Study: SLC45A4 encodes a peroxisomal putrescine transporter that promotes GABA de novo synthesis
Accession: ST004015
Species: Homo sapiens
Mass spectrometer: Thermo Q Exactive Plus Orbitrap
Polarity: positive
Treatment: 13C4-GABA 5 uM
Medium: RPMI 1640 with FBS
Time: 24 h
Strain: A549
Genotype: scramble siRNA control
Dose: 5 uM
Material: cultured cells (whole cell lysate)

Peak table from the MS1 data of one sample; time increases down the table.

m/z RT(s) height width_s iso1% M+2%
334.921 389 5.8e4 11 - -
361.183 389 5.6e4 15 - -
252.188 389 4.8e4 9 - -
178.880 389 3.7e4 3 - -
89.060 389 3.5e4 11 - -
121.067 389 7.2e4 5 - -
458.933 389 5.6e4 3 - -
309.226 389 4.8e4 15 - -
156.102 389 4.1e4 12 - -
379.991 389 3.7e4 15 - -
172.097 389 3.6e4 11 - -
374.105 389 3.2e4 2 - -
338.965 390 1.1e5 8 - -
200.893 390 7.8e4 2 - -
103.043 390 6.0e4 4 - -
322.989 390 5.9e4 3 - -
266.865 390 5.2e4 2 - -
364.016 390 4.3e4 2 - -
336.310 390 3.7e4 11 - -
279.958 390 3.1e4 2 - -
318.947 390 9.9e4 3 - -
327.007 390 5.4e4 20 - -
122.945 390 3.5e4 3 - -
184.920 390 2.2e5 2 - -
112.112 390 1.1e5 21 - -
404.992 390 6.1e4 3 - -
183.011 390 5.8e4 3 - -
230.247 390 4.2e4 17 - -
250.891 391 2.0e5 2 - -
360.957 391 1.8e5 4 - -
218.943 391 1.8e5 3 - -
198.989 391 1.8e5 5 - -
442.960 391 1.2e5 3 - -
239.977 391 1.1e5 5 - -
146.925 391 1.0e5 3 - -
240.999 391 9.4e4 4 - -
420.969 391 8.7e4 4 - -
286.941 391 7.0e4 2 - -
334.873 391 6.7e4 2 - -
312.891 391 6.5e4 2 - -
240.975 391 6.0e4 3 - -
89.108 391 2.4e5 7 - -
226.930 391 1.5e5 3 - -
208.025 391 1.2e5 4 - -
300.945 391 1.1e5 3 - -
332.894 391 6.8e4 2 - -
408.937 391 5.8e4 2 - -
381.252 391 4.9e4 17 - -
290.883 391 4.7e4 2 - -
486.995 391 4.0e4 2 - -
99.056 391 3.8e4 18 - -
384.976 391 3.6e4 2 - -
266.922 391 2.3e5 3 - -
248.004 391 2.2e5 6 - -
157.083 391 1.8e5 4 - -
72.081 391 1.6e5 8 - -
239.088 391 1.1e5 4 - -
274.936 391 1.0e5 3 - -
526.882 391 9.1e4 2 - -
340.881 391 8.9e4 2 - -
129.052 391 7.9e4 3 - -
188.953 391 6.3e4 2 - -
225.997 391 5.7e4 3 - -
241.973 391 4.6e4 2 - -
249.001 392 2.8e5 5 - -
380.899 392 2.5e5 2 - -
524.903 392 1.5e5 2 - -
313.234 392 1.1e5 3 - -
402.881 392 1.1e5 3 - -
252.928 392 1.0e5 2 - -
269.208 392 9.6e4 2 - -
358.918 392 9.0e4 2 - -
464.881 392 8.4e4 1 - -
484.884 392 7.7e4 2 - -
286.950 392 5.9e4 2 - -
630.867 392 5.8e4 2 - -
310.912 392 5.7e4 2 - -
451.001 392 5.6e4 1 - -
213.159 392 5.0e4 20 - -
378.920 392 2.7e5 3 - -
522.923 392 1.7e5 2 - -
122.964 392 1.5e5 4 - -
400.902 392 1.5e5 2 - -
544.905 392 1.5e5 2 - -
450.947 392 1.4e5 3 - -
462.902 392 1.2e5 2 - -
438.941 392 1.2e5 2 - -
363.954 392 1.1e5 4 - -
413.006 392 9.5e4 3 - -
115.619 392 9.4e4 2 - -
422.884 392 9.3e4 2 - -
444.960 392 9.0e4 4 - -
356.912 392 8.3e4 2 - -
212.935 392 8.1e4 2 - -
546.884 392 7.8e4 2 - -
490.940 392 7.3e4 2 - -
315.177 392 6.0e4 2 - -
390.935 392 2.5e5 3 - -
270.956 392 2.4e5 5 - -
331.003 392 2.2e5 5 - -
107.120 392 1.9e5 2 - -
165.000 392 1.7e5 5 - -
728.914 392 1.7e5 4 - -
187.119 392 1.6e5 3 - -
304.007 392 1.5e5 19 - -
466.979 392 1.5e5 6 - -
604.921 392 1.5e5 2 - -
251.952 392 1.3e5 3 - -
250.177 392 1.1e5 2 - -
393.297 392 1.1e5 2 - -
438.916 392 1.1e5 3 - -
368.951 392 1.0e5 2 - -
207.027 392 9.7e4 5 - -
364.952 392 7.9e4 2 - -
266.974 392 7.9e4 5 - -
225.109 392 6.5e4 2 - -
638.916 392 5.4e4 2 - -
520.944 393 2.8e5 3 - -
624.929 393 2.4e5 4 - -
532.950 393 2.4e5 5 - -
460.923 393 2.1e5 3 - -
706.932 393 2.1e5 3 - -
646.910 393 1.9e5 2 - -
586.890 393 1.8e5 2 - -
104.958 393 1.7e5 2 - -
494.014 393 1.5e5 6 - -
328.039 393 1.4e5 2 - -
564.908 393 1.3e5 2 - -
472.939 393 1.3e5 3 - -
323.002 393 1.2e5 5 - -
626.908 393 1.2e5 3 - -
282.949 393 1.1e5 4 - -
482.905 393 1.1e5 3 - -
366.138 393 1.1e5 3 - -
872.914 393 1.0e5 1 - -
424.282 393 9.8e4 2 - -
708.910 393 9.1e4 1 - -
348.977 393 6.6e4 3 - -
802.920 393 6.6e4 1 - -
542.926 393 2.7e5 3 - -
345.987 393 2.5e5 6 - -
750.893 393 2.3e5 2 - -
533.908 393 2.3e5 2 - -
105.026 393 2.2e5 2 - -
492.907 393 1.7e5 2 - -
788.932 393 1.6e5 6 - -
246.036 393 1.6e5 3 - -
870.935 393 1.5e5 3 - -
686.922 393 1.4e5 2 - -
187.075 393 1.2e5 3 - -
281.951 393 1.2e5 4 - -
377.945 393 1.1e5 2 - -
952.937 393 1.1e5 3 - -
261.131 393 1.1e5 3 - -
547.940 393 9.7e4 2 - -
162.907 393 9.2e4 6 - -
693.920 393 8.4e4 2 - -
574.910 393 2.7e5 2 - -
427.990 393 2.3e5 7 - -
656.912 393 2.1e5 2 - -
696.956 393 2.0e5 3 - -
615.910 393 1.9e5 3 - -
810.915 393 1.7e5 3 - -
535.959 393 1.4e5 2 - -
554.942 393 1.3e5 2 - -
331.208 393 1.1e5 3 - -
636.944 393 1.1e5 2 - -
612.983 393 2.2e5 8 - -
697.913 393 2.0e5 5 - -
362.956 393 1.8e5 5 - -
510.936 393 1.6e5 2 - -
498.954 393 1.5e5 4 - -
699.964 393 1.5e5 2 - -
705.955 393 1.5e5 3 - -
408.308 393 1.4e5 6 - -
500.304 393 1.4e5 2 - -
740.965 393 1.3e5 4 - -
563.430 393 1.2e5 2 - -
352.959 393 1.1e5 4 - -
762.981 393 9.3e4 3 - -
686.434 394 1.9e5 4 - -
820.916 394 1.9e5 4 - -
779.916 394 1.9e5 4 - -
449.981 394 1.4e5 5 - -
551.937 394 1.4e5 3 - -
832.895 394 1.2e5 2 - -
541.950 394 1.2e5 4 - -
564.980 394 3.0e5 2 - -
551.450 394 2.9e5 3 - -
727.436 394 1.7e5 3 87 -
984.921 394 1.5e5 2 - -
528.477 394 1.5e5 5 - -
543.940 394 1.4e5 3 - -
953.950 394 1.2e5 2 - -
473.999 394 7.5e4 2 - -
625.942 394 1.9e5 2 - -
932.442 394 1.4e5 2 - -
534.975 394 1.4e5 3 - -
268.859 395 2.1e5 2 - -
616.977 395 1.6e5 2 - -
